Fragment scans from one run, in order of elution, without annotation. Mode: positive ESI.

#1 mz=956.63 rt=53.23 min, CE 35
**Vs (above 50% of base peak)** 615.41
**S (20-50%)** 937.85, 658.29
**M (5-20%)** 938.82, 924.83, 909.74, 894.06, 759.48, 700.61, 677.40, 676.15, 659.69, 597.71, 577.02

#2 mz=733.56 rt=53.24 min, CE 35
**Vs (above 50% of base peak)** 572.38, 571.45
**M (5-20%)** 715.63, 689.17, 622.48, 621.63, 570.82, 554.51, 553.50

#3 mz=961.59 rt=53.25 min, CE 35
**Vs (above 50% of base peak)** 683.38, 681.46
**M (5-20%)** 799.57, 519.39
**W (below 5%)** 521.50

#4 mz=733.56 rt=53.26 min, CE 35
**Vs (above 50% of base peak)** 571.44
**S (20-50%)** 570.50

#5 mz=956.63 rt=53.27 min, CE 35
**Vs (above 50% of base peak)** 615.49
**S (20-50%)** 938.61, 910.21, 700.74, 597.52
**M (5-20%)** 913.04, 908.01, 754.09, 673.62, 660.88, 659.33, 658.29, 337.43, 321.46

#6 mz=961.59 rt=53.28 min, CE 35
**Vs (above 50% of base peak)** 683.47, 681.47
**M (5-20%)** 799.54, 682.42, 519.41
**W (below 5%)** 521.44

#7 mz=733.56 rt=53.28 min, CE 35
**Vs (above 50% of base peak)** 572.52, 571.39
**M (5-20%)** 716.66, 715.67, 702.43, 622.56, 621.45
**W (below 5%)** 689.55, 673.58

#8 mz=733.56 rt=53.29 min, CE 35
**Vs (above 50% of base peak)** 571.44
**S (20-50%)** 570.49

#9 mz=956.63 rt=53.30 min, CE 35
**Vs (above 50% of base peak)** 937.72, 615.64
**S (20-50%)** 677.68
**M (5-20%)** 913.38, 911.06, 895.55, 869.84, 759.24, 719.61, 678.44, 659.62, 597.55, 485.55, 481.36

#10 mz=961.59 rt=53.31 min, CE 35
**Vs (above 50% of base peak)** 683.47, 681.46
**M (5-20%)** 799.63, 682.42, 519.44

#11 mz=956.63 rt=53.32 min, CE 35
**Vs (above 50% of base peak)** 940.07, 938.75, 897.96, 647.68, 616.68, 615.84
**S (20-50%)** 924.64, 760.67, 701.73, 679.50, 660.58, 607.30, 597.99, 591.38

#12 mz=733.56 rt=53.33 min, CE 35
**Vs (above 50% of base peak)** 571.49, 570.67

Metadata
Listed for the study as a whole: Medicago truncatula, blank sample
Acquired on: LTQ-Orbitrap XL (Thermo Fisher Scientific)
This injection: treatment: 15N-labeled; cultivar: Jemalong A17; organism: Medicago truncatula; tissue: shoot
Data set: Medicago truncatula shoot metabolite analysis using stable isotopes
